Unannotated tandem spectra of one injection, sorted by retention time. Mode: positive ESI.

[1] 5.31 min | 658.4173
87.045 4
117.090 6
133.090 5
176.127 4
177.113 6
178.887 4
191.115 4
193.050 12
207.154 5
228.120 5
233.180 6
235.154 4
263.168 4
275.091 4
286.273 7
330.300 4
335.716 4
344.173 4
465.195 5
566.374 7
567.382 4
621.317 5
640.400 5
655.393 4
656.362 6
656.399 7
656.818 4
658.416 100

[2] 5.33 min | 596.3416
115.078 6
131.070 5
160.986 5
193.046 9
213.102 6
244.045 5
256.261 9
260.160 5
271.153 6
271.242 6
310.233 32
344.745 6
402.234 5
462.377 4
490.372 8
502.303 5
505.313 4
516.387 100
517.389 35
518.394 12
527.372 6
530.374 6
534.397 6
579.432 5
582.415 5
593.373 10
594.180 4
596.350 10

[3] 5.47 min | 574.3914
88.076 6
101.059 11
193.050 7
212.168 9
226.209 9
231.178 9
233.066 9
237.071 7
262.222 7
299.175 7
301.219 8
326.188 7
333.175 7
335.177 6
359.223 7
393.211 7
421.919 9
448.961 8
452.777 6
457.204 7
475.807 8
495.329 7
567.873 9
571.326 7
571.367 7
571.431 9
572.858 9
574.394 100

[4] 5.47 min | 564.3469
87.049 7
89.060 6
182.115 5
187.144 7
193.154 5
200.107 5
226.230 5
227.105 4
228.119 38
229.124 8
258.047 5
260.102 5
284.097 5
284.190 6
341.210 17
357.204 10
358.216 5
359.216 46
360.225 15
457.329 7
484.797 5
485.333 6
504.375 5
525.317 100
526.325 20
557.334 6
562.340 7
564.341 5

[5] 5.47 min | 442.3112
125.088 22
173.134 18
177.133 14
180.115 20
189.169 18
205.142 20
221.187 18
229.132 19
231.027 15
233.101 21
263.175 18
272.078 16
301.183 16
306.189 22
309.225 17
312.699 24
325.268 23
364.281 15
368.279 21
376.137 14
381.325 14
393.755 18
397.080 23
401.151 14
404.272 14
413.224 14
440.339 21
442.313 100

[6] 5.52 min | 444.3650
138.104 18
155.088 27
247.119 23
255.165 15
264.125 20
281.244 21
289.141 16
297.161 25
315.192 19
316.088 19
325.238 16
325.273 100
335.179 23
344.124 16
344.202 17
347.208 30
352.744 23
374.180 25
378.205 22
385.237 21
397.195 19
415.344 24
418.018 15
418.214 30
425.360 20
441.742 23
442.307 31
444.367 99

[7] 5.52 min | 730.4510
185.142 61
226.102 40
228.119 52
229.118 86
253.134 38
295.179 45
349.186 49
358.192 51
368.996 44
381.253 47
392.225 39
438.169 55
444.213 38
503.278 54
555.387 100
582.358 59
584.633 47
601.990 48
608.362 39
609.399 60
646.239 45
669.410 38
689.411 55
711.279 39
711.415 52
723.935 58
726.392 39
728.482 41

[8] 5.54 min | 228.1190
110.103 16
228.120 100

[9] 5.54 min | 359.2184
107.086 31
149.096 18
163.151 17
173.130 27
187.174 16
193.122 18
199.110 17
199.138 27
211.145 21
253.194 22
254.198 21
255.210 70
258.229 15
271.210 25
272.078 14
283.208 15
295.233 36
306.850 14
309.171 18
317.206 46
318.223 17
320.030 22
321.140 30
323.251 30
339.221 16
357.206 100
357.264 74
357.443 17

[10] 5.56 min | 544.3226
87.041 3
89.058 6
103.077 5
147.097 3
161.117 4
187.132 3
191.123 6
226.104 7
227.117 5
228.119 100
229.123 16
235.154 3
238.191 4
244.152 4
288.140 4
315.177 3
325.226 3
328.685 3
339.198 27
349.228 3
391.182 3
483.304 3
497.373 3
498.179 3
518.174 3
534.851 4
542.367 3
544.325 7

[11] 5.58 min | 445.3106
79.060 1
89.064 1
193.167 1
213.108 1
228.098 1
251.193 1
268.224 1
271.715 1
273.189 1
281.251 1
294.694 1
299.199 1
307.122 1
339.705 1
361.124 1
367.167 1
397.299 1
400.275 1
400.671 1
405.190 1
423.202 2
424.245 1
426.396 1
442.264 1
442.311 10
442.414 1
443.318 16
445.315 100

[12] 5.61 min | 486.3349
133.085 2
177.110 3
191.138 2
235.152 2
240.152 2
254.246 2
278.103 2
295.247 2
295.685 2
318.204 2
337.227 2
340.212 2
349.187 2
366.757 3
388.761 2
389.262 2
403.252 2
416.740 2
437.254 2
438.318 2
438.745 2
467.357 4
468.356 2
469.752 2
471.346 4
484.344 2
484.387 4
486.341 100

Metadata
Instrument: maXis
Study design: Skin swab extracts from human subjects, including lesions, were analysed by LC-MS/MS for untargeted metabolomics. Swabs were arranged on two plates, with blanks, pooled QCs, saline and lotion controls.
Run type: blank
Project: skin swabs
MassIVE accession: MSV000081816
